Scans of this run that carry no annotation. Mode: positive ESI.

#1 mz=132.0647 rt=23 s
strong (>30%): 84.033 86.050
medium (5-30%): 83.014 91.007 93.000 110.030
weak (<5%): 69.019 80.996 85.036 118.999

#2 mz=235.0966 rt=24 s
strong (>30%): 110.030 235.097
medium (5-30%): 82.005 83.013 98.931 116.946 150.934 162.071 207.098 217.084

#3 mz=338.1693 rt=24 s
strong (>30%): 136.039 175.089 321.141 338.170
medium (5-30%): 70.014 112.046 116.030 156.040 158.059 279.116

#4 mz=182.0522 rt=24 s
strong (>30%): 91.009 95.004 119.009 123.005 136.039
medium (5-30%): 70.014 84.033 107.006 110.029 118.025

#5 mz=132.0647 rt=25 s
strong (>30%): 84.033 86.050
medium (5-30%): 83.013 85.036 87.050 92.999 110.030
weak (<5%): 72.887 90.902 95.015

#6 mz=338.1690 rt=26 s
strong (>30%): 136.039 175.089 321.141 338.169
medium (5-30%): 70.014 112.045 116.031 130.060 158.059 279.117

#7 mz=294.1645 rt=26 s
strong (>30%): 84.033 120.041 130.049
medium (5-30%): 70.014 103.011 121.044 129.065 147.078 150.935 215.113

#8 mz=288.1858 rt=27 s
strong (>30%): 70.014 112.046 175.089 271.158 288.186
medium (5-30%): 86.050 116.030 130.060 158.060 229.132

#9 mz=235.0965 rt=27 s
strong (>30%): 110.030 235.096
medium (5-30%): 82.005 92.999 98.931 116.946 132.921 150.935 162.070 217.084

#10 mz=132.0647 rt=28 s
strong (>30%): 84.033 86.049
medium (5-30%): 80.996 85.037 91.008 93.001 110.030 116.946

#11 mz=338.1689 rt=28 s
strong (>30%): 136.039 175.088 338.170
medium (5-30%): 70.014 110.028 112.045 116.030 158.060 215.960 321.140

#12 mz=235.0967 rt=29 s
strong (>30%): 110.030 235.097
medium (5-30%): 98.931 116.945 132.921 134.960 150.935 162.070 207.098 217.085

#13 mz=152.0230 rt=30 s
strong (>30%): 109.994 134.993 152.023
medium (5-30%): 70.014 91.009 92.962 110.029 120.040 128.007 134.010

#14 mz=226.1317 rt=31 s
strong (>30%): 125.032 154.040 209.103
medium (5-30%): 70.014 84.033 110.029 153.033 181.105 210.105 226.132

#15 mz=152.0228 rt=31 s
strong (>30%): 109.993 134.993
medium (5-30%): 109.009 128.007 134.008 135.997 152.024
weak (<5%): 70.014 106.995 110.029

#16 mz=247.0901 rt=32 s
strong (>30%): 70.014
medium (5-30%): 84.033 110.031 112.045 129.065 130.013 130.049 136.037 158.026 186.897

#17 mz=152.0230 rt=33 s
strong (>30%): 109.993 134.993 152.023
medium (5-30%): 70.014 82.019 83.014 88.906 110.029 128.009 135.996

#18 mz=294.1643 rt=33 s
strong (>30%): 84.033 120.041
medium (5-30%): 107.007 129.065 130.048 136.039 146.025 202.095 247.123 275.121

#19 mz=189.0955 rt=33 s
strong (>30%): 84.033 86.049 110.029
medium (5-30%): 69.017 70.013 87.053 91.009 120.041 129.064 136.025

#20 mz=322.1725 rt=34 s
strong (>30%): 120.041 175.089
medium (5-30%): 116.030 121.045 130.059 158.059 190.071 261.102 305.144 322.173

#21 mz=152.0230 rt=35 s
strong (>30%): 109.993 134.993 152.023
medium (5-30%): 70.014 79.976 106.993 109.011 127.050 128.007 134.009

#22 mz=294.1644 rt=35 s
strong (>30%): 84.033 120.041
medium (5-30%): 107.008 129.064 130.012 130.049 136.039 147.078 247.122 275.121

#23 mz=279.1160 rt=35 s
strong (>30%): 70.014 98.931 116.945 134.960 152.973
medium (5-30%): 84.033 110.030 120.041 136.038 194.989

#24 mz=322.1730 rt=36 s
strong (>30%): 120.041 175.089 261.103
medium (5-30%): 116.030 130.059 158.060 190.069 233.106 320.157 322.173

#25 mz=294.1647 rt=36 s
strong (>30%): 84.033 120.041
medium (5-30%): 85.038 107.007 129.064 130.012 130.049 136.040 147.078 275.122

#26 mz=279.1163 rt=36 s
strong (>30%): 70.014 98.931 116.946 134.960 152.973
medium (5-30%): 110.030 120.042 136.040 156.045 194.990

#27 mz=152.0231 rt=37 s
strong (>30%): 109.993 134.993 152.023
medium (5-30%): 88.906 90.902 106.990 109.008 128.008 135.989 148.943

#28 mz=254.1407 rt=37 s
strong (>30%): 167.087 195.086
medium (5-30%): 98.016 116.945 120.041 125.033 150.934 194.101 196.089 254.142

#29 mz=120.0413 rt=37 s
strong (>30%): 91.009 103.012
medium (5-30%): 76.990 92.014 95.004 102.003 104.015 105.002 118.025 120.040

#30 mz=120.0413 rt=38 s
strong (>30%): 91.008 103.011
medium (5-30%): 76.989 95.004 102.003 104.013 105.001 107.030 118.024 120.042

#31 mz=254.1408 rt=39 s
strong (>30%): 167.087 195.086
medium (5-30%): 98.016 110.030 120.042 125.032 150.934 194.101 196.088 254.142

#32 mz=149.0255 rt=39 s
strong (>30%): 84.034 103.011 120.041
medium (5-30%): 76.990 79.007 91.009 93.025 95.003 105.001 121.045

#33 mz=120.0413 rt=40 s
strong (>30%): 91.008 103.011
medium (5-30%): 76.989 95.004 102.003 104.013 105.003 118.026 120.042
weak (<5%): 80.982

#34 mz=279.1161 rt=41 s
strong (>30%): 70.014 98.932 116.946 120.041 134.961 152.974
medium (5-30%): 110.030 136.040 194.974 194.987

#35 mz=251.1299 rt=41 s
strong (>30%): 110.030 178.104 195.086
medium (5-30%): 98.016 120.041 125.033 166.030 167.087 223.132 251.130

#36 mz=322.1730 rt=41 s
strong (>30%): 120.041 175.089 233.105 261.104 322.174
medium (5-30%): 70.014 112.046 262.107 305.145 320.158

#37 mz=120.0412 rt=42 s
strong (>30%): 91.007 103.011
medium (5-30%): 76.988 93.014 95.005 102.003 104.013 105.001 118.025 120.042

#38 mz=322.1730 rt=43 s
strong (>30%): 120.041 175.090 233.106 261.105 322.173
medium (5-30%): 70.014 98.015 112.046 305.146 320.158

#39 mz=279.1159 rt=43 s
strong (>30%): 70.014 98.931 116.946 120.041 134.960 152.974
medium (5-30%): 110.029 129.064 136.039 194.992

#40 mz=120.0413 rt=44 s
strong (>30%): 91.009 103.011
medium (5-30%): 76.989 92.013 94.961 95.003 95.953 102.003 105.004 120.041

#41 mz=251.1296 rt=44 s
strong (>30%): 110.030 178.105 195.086
medium (5-30%): 83.012 92.999 98.016 125.032 166.030 167.087 251.129

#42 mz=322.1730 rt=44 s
strong (>30%): 70.014 112.046 120.041 175.089 233.106 261.103 305.145 322.174
medium (5-30%): 173.099 320.156

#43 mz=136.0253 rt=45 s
strong (>30%): 118.995 136.025
medium (5-30%): 91.978 93.994 94.965 103.969 109.008 119.999
weak (<5%): 70.013 91.007

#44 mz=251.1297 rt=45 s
strong (>30%): 110.030 195.086
medium (5-30%): 98.015 125.032 166.030 167.087 178.104 194.102 223.131 251.129

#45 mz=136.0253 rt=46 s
strong (>30%): 118.996 136.025
medium (5-30%): 91.008 91.979 93.993 94.965 103.972 109.009 119.997 124.973

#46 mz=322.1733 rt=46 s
strong (>30%): 70.014 120.041 175.089 233.106 261.104 305.145 322.174
medium (5-30%): 112.046 158.060 173.099

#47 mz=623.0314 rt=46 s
strong (>30%): 540.003 623.032
medium (5-30%): 393.961 413.969 415.963 455.982 475.986 477.984 541.007 558.014

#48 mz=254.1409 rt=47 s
strong (>30%): 195.086
medium (5-30%): 98.016 125.032 167.087 194.101 196.089 254.141
weak (<5%): 98.932 110.030 150.935

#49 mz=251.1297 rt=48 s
strong (>30%): 110.030 195.086
medium (5-30%): 98.016 125.032 167.087 178.105 194.101 251.130
weak (<5%): 82.005 111.033

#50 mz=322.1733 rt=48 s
strong (>30%): 70.013 112.046 120.041 158.061 173.098 175.089 233.106 261.104 305.144 322.173

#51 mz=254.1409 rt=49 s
strong (>30%): 195.085
medium (5-30%): 98.016 98.931 125.032 150.935 167.087 196.089 197.101 254.141
weak (<5%): 169.103

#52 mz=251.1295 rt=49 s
strong (>30%): 110.030 195.086
medium (5-30%): 72.030 98.016 125.033 166.029 167.087 178.105 223.131 251.131

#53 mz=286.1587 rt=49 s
strong (>30%): 70.014 175.088 183.121
medium (5-30%): 84.033 86.049 110.029 112.044 124.048 189.094 271.158

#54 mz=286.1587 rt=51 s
strong (>30%): 70.014 86.049 175.090 183.120
medium (5-30%): 110.030 112.046 124.047 181.069 189.095 271.158

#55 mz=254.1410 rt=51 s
strong (>30%): 195.086
medium (5-30%): 98.016 98.932 125.032 150.934 167.087 169.102 196.088 197.102 254.141

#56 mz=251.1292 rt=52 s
strong (>30%): 110.030 195.086
medium (5-30%): 98.016 125.032 148.937 150.937 167.087 178.104 210.947 251.130

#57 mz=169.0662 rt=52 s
strong (>30%): 70.014 98.015 110.029 169.066
medium (5-30%): 71.993 83.012 96.037 141.067 153.035 154.038

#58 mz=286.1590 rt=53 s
strong (>30%): 70.014 181.067 183.120
medium (5-30%): 84.031 86.049 110.029 112.045 124.047 129.065 175.089

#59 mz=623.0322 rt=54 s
strong (>30%): 540.003 623.032
medium (5-30%): 393.960 413.969 415.966 455.981 475.987 477.983 541.004 558.013

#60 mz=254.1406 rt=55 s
strong (>30%): 167.087 195.086
medium (5-30%): 98.016 98.931 116.946 125.032 150.935 152.974 169.103 197.101

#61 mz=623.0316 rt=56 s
strong (>30%): 540.004 623.032
medium (5-30%): 393.961 413.968 415.963 455.980 475.989 477.984 541.004 558.015

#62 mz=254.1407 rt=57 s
strong (>30%): 195.086
medium (5-30%): 98.931 116.946 125.033 134.960 150.935 167.087 169.102 194.973 197.102

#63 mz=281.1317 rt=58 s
strong (>30%): 136.039
medium (5-30%): 72.030 91.008 98.931 116.946 119.010 134.959 137.042 152.973 165.023

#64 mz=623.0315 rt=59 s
strong (>30%): 540.002 623.031
medium (5-30%): 393.960 413.968 415.963 455.982 475.988 477.983 541.004 558.015

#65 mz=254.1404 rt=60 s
strong (>30%): 195.086
medium (5-30%): 98.931 116.946 120.041 125.032 134.959 150.935 167.087 194.972 197.102

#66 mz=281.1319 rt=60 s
strong (>30%): 136.039
medium (5-30%): 91.009 98.932 116.946 119.010 134.960 137.042
weak (<5%): 72.030 152.973

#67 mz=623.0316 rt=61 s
strong (>30%): 540.002 623.032
medium (5-30%): 393.960 413.969 415.964 455.979 475.987 477.982 541.002 558.015

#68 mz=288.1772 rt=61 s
strong (>30%): 70.014 86.049 175.084
medium (5-30%): 72.030 84.034 110.030 129.064 181.067 185.139 229.077

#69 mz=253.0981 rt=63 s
strong (>30%): 98.932 120.041 195.085
medium (5-30%): 116.946 121.044 134.960 150.936 152.974 166.056 210.946

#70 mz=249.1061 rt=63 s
strong (>30%): 110.030 120.041 132.923 150.934 166.949 186.901
medium (5-30%): 70.015 104.010 129.064 210.946

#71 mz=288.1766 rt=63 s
strong (>30%): 70.014 86.049
medium (5-30%): 72.029 84.032 110.030 129.064 175.087 181.068 229.079 271.157

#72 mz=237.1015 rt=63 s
strong (>30%): 98.931 116.946 120.041 134.960
medium (5-30%): 103.012 110.028 132.922 150.935 152.973 194.973

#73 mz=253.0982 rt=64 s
strong (>30%): 120.041 195.085
medium (5-30%): 98.931 110.029 116.945 134.959 148.937 150.935 152.973 194.973

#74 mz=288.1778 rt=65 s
strong (>30%): 86.049
medium (5-30%): 70.013 110.028 129.064 136.037 153.071 175.090 181.069 185.137 229.080

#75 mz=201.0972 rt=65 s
strong (>30%): 98.931 110.030 116.945 134.959 152.973
medium (5-30%): 84.034 86.049 145.945 156.042 160.969

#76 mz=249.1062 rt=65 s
strong (>30%): 110.030 120.041 150.935 210.948
medium (5-30%): 70.013 84.032 104.009 116.030 136.038 166.953

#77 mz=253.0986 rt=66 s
strong (>30%): 98.931 110.030 116.946 120.042 134.960 150.935 194.972 195.086
medium (5-30%): 132.921 148.939

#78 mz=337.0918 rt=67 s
strong (>30%): 197.948 215.961
medium (5-30%): 101.907 110.030 119.920 129.063 155.951 179.934 292.969 337.092

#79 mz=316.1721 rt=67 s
strong (>30%): 104.991 149.026 194.973 215.114
medium (5-30%): 98.931 116.946 134.960 152.974 176.958 212.985

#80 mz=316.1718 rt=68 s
strong (>30%): 98.931 149.025 194.973 212.986 215.115
medium (5-30%): 70.014 104.991 116.945 152.973 176.959

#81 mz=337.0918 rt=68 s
strong (>30%): 197.948 215.960
medium (5-30%): 101.906 119.920 129.062 134.960 179.935 194.973 292.969 337.092

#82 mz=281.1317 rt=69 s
strong (>30%): 136.039
medium (5-30%): 91.008 98.932 116.946 119.010 134.960 137.043 152.972 194.988
weak (<5%): 70.013

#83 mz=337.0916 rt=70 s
strong (>30%): 101.907 197.946 215.960
medium (5-30%): 98.931 110.029 119.921 129.064 179.937 194.973 292.969

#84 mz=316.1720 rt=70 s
strong (>30%): 98.932 116.945 149.026 194.973 212.987 215.114
medium (5-30%): 104.991 134.960 152.974 176.960

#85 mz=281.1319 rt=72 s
strong (>30%): 136.039 188.042
medium (5-30%): 91.008 98.932 116.946 119.009 134.960 146.025 152.974 194.990

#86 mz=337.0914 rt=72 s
strong (>30%): 197.948 215.960
medium (5-30%): 101.906 120.040 134.961 152.972 155.951 179.936 274.958 292.967

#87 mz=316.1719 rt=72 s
strong (>30%): 98.931 104.990 134.960 149.026 194.973 212.985
medium (5-30%): 116.946 176.960 215.112 215.959

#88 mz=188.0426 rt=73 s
strong (>30%): 115.013 118.025 143.038 144.045 146.025
medium (5-30%): 91.008 117.018 119.028 142.030 170.029

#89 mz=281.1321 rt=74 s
strong (>30%): 136.039 146.025 188.042
medium (5-30%): 98.931 118.025 132.044 144.045 159.059 170.030 189.046

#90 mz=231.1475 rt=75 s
strong (>30%): 70.014 86.049
medium (5-30%): 69.018 87.053 132.920 150.936
weak (<5%): 148.937 166.952 168.948 210.946

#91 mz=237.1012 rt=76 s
strong (>30%): 98.932 116.946 120.041
medium (5-30%): 107.007 121.045 134.960 150.935 152.974 166.055 194.971

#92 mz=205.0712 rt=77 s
strong (>30%): 118.025 132.044 143.038 144.045 146.025
medium (5-30%): 115.014 130.028 142.030 159.059 170.029

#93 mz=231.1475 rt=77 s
strong (>30%): 70.014 86.049
medium (5-30%): 69.019 87.052 132.921 148.940 150.936 166.950 168.948 229.133

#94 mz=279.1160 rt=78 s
strong (>30%): 136.039
medium (5-30%): 91.008 98.932 116.030 116.945 118.025 119.009 134.960 146.025 188.042

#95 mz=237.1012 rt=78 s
strong (>30%): 98.931 116.946 120.041
medium (5-30%): 103.011 121.044 134.960 150.935 152.974 166.054 194.973

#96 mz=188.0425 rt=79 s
strong (>30%): 115.013 118.025 143.038 144.045 146.025
medium (5-30%): 91.008 117.018 119.028 142.030 170.030

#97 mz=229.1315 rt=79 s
strong (>30%): 70.014 86.049
medium (5-30%): 69.018 71.018 84.035 110.029 113.067 141.066 211.081 229.130

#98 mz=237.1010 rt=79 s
strong (>30%): 98.931 116.946 120.041
medium (5-30%): 103.010 121.044 134.959 150.936 152.973 166.055 194.974

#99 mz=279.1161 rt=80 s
strong (>30%): 136.039
medium (5-30%): 91.008 98.931 116.030 116.946 119.009 134.960 146.025 152.974 188.042

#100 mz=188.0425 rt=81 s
strong (>30%): 115.014 118.025 143.037 144.045 146.025
medium (5-30%): 91.009 117.018 119.028 142.030 170.029

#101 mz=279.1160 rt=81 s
strong (>30%): 136.039
medium (5-30%): 91.008 98.932 116.030 116.946 119.009 134.960 146.025 152.973 188.043

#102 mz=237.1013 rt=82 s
strong (>30%): 98.931 116.945 120.041 134.959
medium (5-30%): 121.046 132.921 150.935 152.974 194.973 212.984

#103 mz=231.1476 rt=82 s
strong (>30%): 72.030 86.050
medium (5-30%): 70.014 84.034 87.054 132.064 132.921 148.938 150.936
weak (<5%): 166.952

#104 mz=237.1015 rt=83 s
strong (>30%): 98.931 116.946 120.041 134.960 152.974
medium (5-30%): 132.922 150.934 166.055 194.972 212.986

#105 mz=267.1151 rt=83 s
strong (>30%): 120.041
medium (5-30%): 74.010 98.933 103.012 110.030 121.046 136.027 146.026 158.061 166.053

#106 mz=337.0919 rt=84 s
strong (>30%): 101.906 197.947 215.961
medium (5-30%): 116.945 137.934 155.949 179.934 275.968 292.967 337.093

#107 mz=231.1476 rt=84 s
strong (>30%): 72.030 86.050
medium (5-30%): 69.018 70.014 87.054 132.065 132.921 148.938 150.935 166.951

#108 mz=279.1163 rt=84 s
strong (>30%): 98.931 136.039
medium (5-30%): 70.014 91.009 116.030 116.945 119.009 134.960 146.026 152.974

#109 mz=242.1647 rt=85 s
strong (>30%): 84.033 98.931 113.066 141.067 152.109 197.138 200.991 225.136
medium (5-30%): 112.034 185.966

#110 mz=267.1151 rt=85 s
strong (>30%): 120.041
medium (5-30%): 70.015 74.010 84.033 110.031 136.026 166.057 166.953 181.002 208.949

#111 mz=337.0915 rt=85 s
strong (>30%): 101.907 197.948 215.960
medium (5-30%): 98.931 119.921 137.934 155.948 179.935 292.969 337.093

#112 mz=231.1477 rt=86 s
strong (>30%): 72.030 86.050
medium (5-30%): 69.019 70.013 132.065 132.921 148.938 150.935 166.951 168.944

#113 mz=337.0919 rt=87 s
strong (>30%): 101.906 197.948 215.961
medium (5-30%): 98.932 119.920 137.935 152.973 179.935 292.970 337.093

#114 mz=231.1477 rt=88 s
strong (>30%): 72.030 86.049 150.935
medium (5-30%): 69.018 70.013 84.034 132.064 132.922 148.938 168.948

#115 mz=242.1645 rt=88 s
strong (>30%): 84.033 112.035 113.066 141.067 152.110 197.138 200.989 225.137
medium (5-30%): 86.049 112.994

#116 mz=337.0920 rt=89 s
strong (>30%): 197.948 215.960
medium (5-30%): 98.932 101.907 119.921 136.041 137.936 155.948 179.936 292.969

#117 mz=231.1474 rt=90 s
strong (>30%): 72.030 86.049 150.935
medium (5-30%): 70.013 84.033 129.065 132.066 132.920 148.940 166.951

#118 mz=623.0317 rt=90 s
strong (>30%): 540.002 623.032
medium (5-30%): 393.960 413.967 415.965 455.980 475.987 477.984 541.006 558.014

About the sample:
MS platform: impact HD
Preparation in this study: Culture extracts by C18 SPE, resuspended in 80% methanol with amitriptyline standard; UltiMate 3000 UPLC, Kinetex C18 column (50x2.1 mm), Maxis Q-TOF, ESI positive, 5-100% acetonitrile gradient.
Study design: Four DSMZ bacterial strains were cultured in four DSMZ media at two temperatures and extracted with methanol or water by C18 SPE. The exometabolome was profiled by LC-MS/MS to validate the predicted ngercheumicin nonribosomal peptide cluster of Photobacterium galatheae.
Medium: DSMZ medium 830
Extract: methanol
Run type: medium control
Setting: growth temperature 28 C
Dataset: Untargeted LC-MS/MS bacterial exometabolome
